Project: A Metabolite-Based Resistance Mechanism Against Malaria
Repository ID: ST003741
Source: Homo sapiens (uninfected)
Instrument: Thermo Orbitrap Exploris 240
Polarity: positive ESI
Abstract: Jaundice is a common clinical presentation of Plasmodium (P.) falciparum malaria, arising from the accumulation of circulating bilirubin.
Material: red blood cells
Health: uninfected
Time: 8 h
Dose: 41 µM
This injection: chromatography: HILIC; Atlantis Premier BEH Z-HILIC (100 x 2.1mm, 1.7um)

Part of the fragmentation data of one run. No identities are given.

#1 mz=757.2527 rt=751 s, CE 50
84.0810 : 100 | 105.9458 : 66 | 109.0493 : 66 | 110.0714 : 93 | 139.0569 : 57 | 312.9918 : 67

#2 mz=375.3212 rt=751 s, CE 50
51.2535 : 78 | 74.5254 : 84 | 86.8880 : 80 | 91.7577 : 75 | 104.6213 : 96 | 150.0754 : 85 | 265.0892 : 100

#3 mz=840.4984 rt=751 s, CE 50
147.5784 : 97 | 194.3086 : 81 | 209.3780 : 88 | 277.4141 : 100 | 304.6850 : 86 | 328.5548 : 83 | 707.2129 : 91

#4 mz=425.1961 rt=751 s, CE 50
133.6716 : 61 | 148.6331 : 66 | 172.4958 : 60 | 180.7521 : 73 | 181.1983 : 65 | 219.0712 : 75 | 228.4251 : 100 | 241.0682 : 69

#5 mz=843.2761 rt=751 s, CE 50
91.6744 : 82 | 107.0393 : 100 | 172.6994 : 85 | 346.9707 : 78 | 362.3221 : 96

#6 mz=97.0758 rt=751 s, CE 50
85.8883 : 14 | 97.0759 : 100

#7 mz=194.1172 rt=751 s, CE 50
58.0652 : 40 | 107.0491 : 22 | 135.0441 : 100 | 194.1174 : 59

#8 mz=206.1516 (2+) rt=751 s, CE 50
52.2452 : 18 | 58.0651 : 50 | 67.2971 : 16 | 70.0653 : 24 | 84.0808 : 40 | 168.4531 : 17 | 206.1519 : 100 | 335.1797 : 15

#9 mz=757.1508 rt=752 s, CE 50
493.1916 : 100 | 561.8258 : 99 | 587.1874 : 95

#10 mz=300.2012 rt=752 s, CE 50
54.9438 : 85 | 59.8292 : 84 | 68.1002 : 87 | 81.8113 : 87 | 88.4056 : 91 | 95.5725 : 99 | 99.0298 : 100 | 127.3147 : 77

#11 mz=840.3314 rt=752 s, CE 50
110.0716 : 100 | 135.9307 : 70 | 372.4432 : 58 | 648.6480 : 64

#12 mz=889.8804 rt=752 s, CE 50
110.0714 : 100 | 111.6421 : 33

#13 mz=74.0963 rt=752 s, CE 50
46.0651 : 11 | 74.0964 : 100

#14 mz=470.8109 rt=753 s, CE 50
75.9061 : 100 | 79.0437 : 91 | 128.0800 : 100 | 155.8416 : 94

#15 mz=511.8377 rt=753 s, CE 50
60.7921 : 90 | 69.0050 : 82 | 88.2688 : 100 | 95.1915 : 89 | 101.4907 : 91 | 107.3774 : 96 | 110.9109 : 89 | 111.2445 : 88 | 207.1467 : 100

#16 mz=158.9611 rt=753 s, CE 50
72.0807 : 100 | 79.3531 : 73 | 81.5932 : 75 | 92.2313 : 68 | 95.0219 : 96

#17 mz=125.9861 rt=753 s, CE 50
69.8799 : 23 | 70.0765 : 25 | 108.0447 : 100

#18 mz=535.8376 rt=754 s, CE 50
58.0573 : 86 | 83.2447 : 100 | 88.6345 : 86 | 112.9624 : 76 | 287.4843 : 84 | 339.7112 : 85

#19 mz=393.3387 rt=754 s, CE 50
69.0507 : 19 | 139.0291 : 20 | 251.1671 : 27 | 322.2527 : 100

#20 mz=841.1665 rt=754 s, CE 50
480.3797 : 77 | 715.0685 : 100

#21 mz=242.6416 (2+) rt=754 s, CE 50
58.0651 : 58 | 67.0544 : 16 | 84.0807 : 100 | 88.0392 : 67 | 134.0452 : 21 | 153.6122 : 25 | 185.1285 : 34 | 195.1510 : 16 | 240.1706 : 69 | 242.6420 : 32 | 258.2356 : 15 | 306.2173 : 30 | 351.2361 : 21 | 369.2487 : 16

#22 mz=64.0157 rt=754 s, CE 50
45.5901 : 100 | 46.5493 : 100

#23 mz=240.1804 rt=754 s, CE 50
50.7307 : 88 | 54.7050 : 86 | 54.7628 : 86 | 59.3211 : 93 | 75.8396 : 81 | 77.8378 : 85 | 79.7010 : 93 | 93.9900 : 100 | 94.2366 : 81 | 128.5623 : 87 | 172.3085 : 98

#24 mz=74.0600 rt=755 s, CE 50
46.0651 : 100 | 74.0602 : 7

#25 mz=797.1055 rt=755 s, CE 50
791.7852 : 100

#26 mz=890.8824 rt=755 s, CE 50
675.9169 : 100 | 816.0832 : 100

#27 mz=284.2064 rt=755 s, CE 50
64.2253 : 91 | 66.2745 : 100 | 66.2787 : 93 | 78.6486 : 97 | 94.7869 : 96 | 118.3485 : 77 | 232.7759 : 91

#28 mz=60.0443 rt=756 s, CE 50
42.0337 : 2 | 43.0178 : 36 | 43.2666 : 1 | 60.0444 : 100

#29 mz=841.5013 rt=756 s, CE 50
767.4387 : 100

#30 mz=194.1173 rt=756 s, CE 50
58.0652 : 27 | 98.9771 : 8 | 107.0494 : 27 | 135.0441 : 100 | 194.1174 : 54

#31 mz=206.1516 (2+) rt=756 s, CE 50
50.8333 : 17 | 52.7715 : 15 | 55.8480 : 17 | 58.0652 : 41 | 78.4482 : 20 | 84.0806 : 46 | 92.7769 : 14 | 119.0826 : 16 | 178.6816 : 20 | 191.0662 : 21 | 206.1513 : 100 | 348.0148 : 22

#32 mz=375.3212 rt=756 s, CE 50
50.7112 : 80 | 58.6699 : 82 | 75.1124 : 77 | 85.7919 : 92 | 113.8866 : 93 | 134.6118 : 82 | 155.2087 : 83 | 263.6308 : 87 | 268.5785 : 83 | 290.7659 : 77 | 321.3671 : 91 | 322.4255 : 100

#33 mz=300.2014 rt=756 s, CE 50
57.1844 : 86 | 65.8281 : 100 | 85.2682 : 80 | 95.3465 : 78 | 133.0482 : 88 | 143.2413 : 82 | 223.1462 : 80 | 243.6583 : 86

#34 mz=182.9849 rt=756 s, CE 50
45.8259 : 76 | 48.5431 : 80 | 51.4169 : 81 | 66.6302 : 75 | 72.3145 : 76 | 77.6601 : 100 | 82.3968 : 79 | 113.9628 : 80 | 142.1382 : 92 | 166.5516 : 76

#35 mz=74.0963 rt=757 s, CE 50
46.0651 : 11 | 74.0964 : 100

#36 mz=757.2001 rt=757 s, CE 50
754.3478 : 100

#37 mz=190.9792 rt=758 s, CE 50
44.5086 : 90 | 50.6938 : 77 | 55.7577 : 86 | 58.6880 : 82 | 91.5163 : 82 | 105.9626 : 100 | 110.1277 : 89 | 116.2006 : 100 | 189.3069 : 78

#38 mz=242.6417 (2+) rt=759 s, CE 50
51.6387 : 37 | 58.0652 : 44 | 84.0809 : 100 | 88.0398 : 52 | 117.6284 : 43 | 144.3759 : 42 | 186.9415 : 47 | 244.5566 : 37

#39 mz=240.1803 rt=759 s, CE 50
64.9448 : 98 | 66.9536 : 100 | 162.9775 : 90

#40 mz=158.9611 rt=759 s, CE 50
58.9181 : 82 | 61.8315 : 90 | 66.3136 : 87 | 83.8668 : 100

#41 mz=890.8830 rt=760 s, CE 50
1025.5699 : 78 | 4711.1582 : 100

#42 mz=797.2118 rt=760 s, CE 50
1612.6671 : 94 | 1717.9843 : 89 | 2864.6040 : 93 | 4113.7666 : 100

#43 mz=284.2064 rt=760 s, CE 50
83.7483 : 82 | 94.5050 : 82 | 145.5784 : 86 | 169.9952 : 96 | 199.4164 : 100

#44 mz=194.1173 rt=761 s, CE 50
52.9403 : 7 | 58.0649 : 19 | 107.0494 : 17 | 135.0439 : 100 | 194.1169 : 41

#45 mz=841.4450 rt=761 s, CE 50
400.3775 : 100 | 539.8248 : 89

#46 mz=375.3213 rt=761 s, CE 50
64.8519 : 80 | 72.6270 : 76 | 78.0960 : 100 | 119.9973 : 97 | 131.2507 : 97 | 172.7817 : 87

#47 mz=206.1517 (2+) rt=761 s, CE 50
53.7724 : 17 | 58.0652 : 49 | 84.0811 : 40 | 87.8940 : 18 | 108.8471 : 15 | 113.6150 : 17 | 115.7960 : 17 | 137.9702 : 22 | 167.2287 : 19 | 184.1554 : 18 | 193.4794 : 17 | 206.1515 : 100 | 255.9836 : 19

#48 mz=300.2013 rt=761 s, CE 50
87.9912 : 91 | 101.0760 : 88 | 120.0843 : 100 | 210.0198 : 97

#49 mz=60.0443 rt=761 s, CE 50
42.0337 : 3 | 43.0178 : 35 | 60.0443 : 100

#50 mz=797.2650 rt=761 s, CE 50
442.7472 : 85 | 465.0195 : 100

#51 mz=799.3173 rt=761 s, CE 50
86.0964 : 82 | 110.0716 : 100 | 143.1487 : 61 | 212.1289 : 67 | 263.8909 : 65 | 517.0583 : 61 | 601.4896 : 70 | 690.2768 : 69 | 706.0766 : 62

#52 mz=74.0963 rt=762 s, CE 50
46.0651 : 10 | 74.0964 : 100

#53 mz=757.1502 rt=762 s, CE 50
86.0964 : 55 | 110.0713 : 100 | 160.8776 : 38 | 431.6721 : 49 | 556.8080 : 53

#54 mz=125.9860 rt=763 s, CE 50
43.2935 : 26 | 53.3487 : 27 | 80.3444 : 25 | 108.0448 : 100 | 108.0748 : 29

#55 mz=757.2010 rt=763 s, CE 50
84.0807 : 71 | 86.0962 : 52 | 95.6333 : 27 | 110.0713 : 100

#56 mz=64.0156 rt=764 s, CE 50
51.5827 : 96 | 53.2999 : 100

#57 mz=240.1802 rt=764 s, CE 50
50.2352 : 58 | 60.5350 : 68 | 87.3987 : 69 | 90.1922 : 60 | 94.5949 : 100 | 98.3563 : 64 | 99.9809 : 65 | 106.8655 : 63 | 120.5818 : 67 | 178.4055 : 62

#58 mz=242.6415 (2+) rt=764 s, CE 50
72.5743 : 51 | 84.0807 : 100 | 205.1530 : 56 | 302.6088 : 60 | 312.0801 : 56 | 386.9885 : 55

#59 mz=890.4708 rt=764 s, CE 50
818.4195 : 100

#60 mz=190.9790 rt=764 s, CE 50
76.9325 : 70 | 82.9911 : 75 | 88.0396 : 75 | 105.9629 : 100

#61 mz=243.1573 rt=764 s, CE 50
61.0391 : 51 | 79.7485 : 43 | 84.0445 : 57 | 84.0809 : 100 | 95.4952 : 44 | 166.5462 : 47

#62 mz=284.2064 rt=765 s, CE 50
51.0224 : 97 | 52.6984 : 90 | 63.4320 : 100 | 119.0699 : 93

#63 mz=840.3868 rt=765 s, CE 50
94.0964 : 27 | 110.0714 : 100 | 114.1286 : 28 | 120.0811 : 50 | 129.1029 : 36 | 222.1402 : 30 | 430.7383 : 28

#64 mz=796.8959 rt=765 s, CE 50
487.0201 : 100

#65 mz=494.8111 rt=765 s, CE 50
102.1340 : 98 | 106.5505 : 92 | 108.0316 : 100 | 133.4858 : 90 | 252.6134 : 91 | 350.4502 : 93

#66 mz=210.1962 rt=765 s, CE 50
51.2550 : 87 | 53.3349 : 79 | 68.4537 : 75 | 139.1227 : 100 | 165.2311 : 80 | 175.4620 : 74

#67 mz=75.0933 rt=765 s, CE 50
46.0651 : 100 | 47.0684 : 95

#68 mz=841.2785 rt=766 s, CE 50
451.2158 : 100 | 524.2140 : 83 | 654.3646 : 81 | 805.9136 : 84

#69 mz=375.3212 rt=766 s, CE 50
73.8783 : 94 | 94.0447 : 81 | 154.9942 : 79 | 227.1437 : 100

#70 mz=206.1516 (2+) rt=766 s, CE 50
53.7608 : 20 | 58.0653 : 35 | 65.9277 : 20 | 74.3746 : 21 | 81.0273 : 20 | 84.0808 : 34 | 112.2035 : 24 | 146.2965 : 19 | 206.1526 : 100

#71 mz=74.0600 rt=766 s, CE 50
46.0651 : 100 | 74.0601 : 10

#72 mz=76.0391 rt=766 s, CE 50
43.1921 : 88 | 43.1944 : 86 | 43.6202 : 100 | 65.7769 : 79

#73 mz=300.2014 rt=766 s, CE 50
66.6758 : 87 | 83.8453 : 89 | 121.3104 : 100 | 128.0104 : 85

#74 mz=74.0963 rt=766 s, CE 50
46.0651 : 10 | 74.0964 : 100

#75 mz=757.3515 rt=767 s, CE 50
400.1778 : 81 | 413.2885 : 93 | 431.6759 : 85 | 431.9505 : 85 | 464.8571 : 100 | 483.9728 : 85 | 514.4592 : 85 | 603.2364 : 89 | 603.9368 : 88 | 651.3807 : 84 | 695.3663 : 85 | 698.7095 : 87 | 716.5270 : 88 | 723.7955 : 84

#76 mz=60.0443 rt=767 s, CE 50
43.0178 : 35 | 45.1070 : 1 | 53.8126 : 1 | 60.0444 : 100

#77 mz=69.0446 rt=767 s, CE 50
40.2892 : 13 | 40.4566 : 15 | 45.6611 : 14 | 47.2093 : 13 | 50.6944 : 15 | 59.4540 : 16 | 69.0448 : 100

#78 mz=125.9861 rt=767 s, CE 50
73.9082 : 32 | 84.9601 : 57 | 96.0824 : 35 | 108.0446 : 100

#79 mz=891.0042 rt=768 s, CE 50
583.6733 : 96 | 654.3651 : 97 | 862.2023 : 100

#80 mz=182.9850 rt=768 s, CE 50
42.0684 : 87 | 62.9091 : 100 | 85.0335 : 85 | 166.1682 : 72

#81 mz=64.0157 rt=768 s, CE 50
45.4332 : 100 | 50.1267 : 76 | 61.2769 : 76

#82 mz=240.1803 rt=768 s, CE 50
60.2334 : 91 | 64.4532 : 95 | 67.1706 : 92 | 139.7988 : 99 | 182.4967 : 100

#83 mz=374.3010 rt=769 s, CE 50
104.7737 : 60 | 118.5033 : 62 | 131.4460 : 60 | 228.4210 : 100

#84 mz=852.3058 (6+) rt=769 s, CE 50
481.1384 : 81 | 629.4768 : 88 | 947.1500 : 92 | 1721.8390 : 100

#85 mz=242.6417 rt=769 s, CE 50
84.0442 : 82 | 84.0809 : 100 | 85.0991 : 62 | 121.8682 : 57

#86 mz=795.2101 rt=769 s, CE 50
276.1213 : 86 | 425.9853 : 90 | 526.7233 : 96 | 604.7070 : 100

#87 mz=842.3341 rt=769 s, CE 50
95.0830 : 29 | 110.0714 : 100 | 120.0810 : 32 | 285.7038 : 26 | 639.6024 : 32

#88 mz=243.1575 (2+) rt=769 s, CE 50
84.0446 : 97 | 84.0809 : 100 | 91.0871 : 42 | 133.6064 : 36

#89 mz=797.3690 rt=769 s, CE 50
417.2017 : 100

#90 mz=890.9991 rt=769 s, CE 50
500.0191 : 55 | 755.4182 : 58 | 767.4478 : 77 | 843.1235 : 61 | 865.4440 : 100 | 872.7245 : 74 | 891.0097 : 74

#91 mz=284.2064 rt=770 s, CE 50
56.4193 : 96 | 60.1683 : 85 | 71.4821 : 95 | 71.7435 : 94 | 84.5825 : 97 | 94.2783 : 86 | 125.2376 : 90 | 221.6462 : 83 | 278.5211 : 100
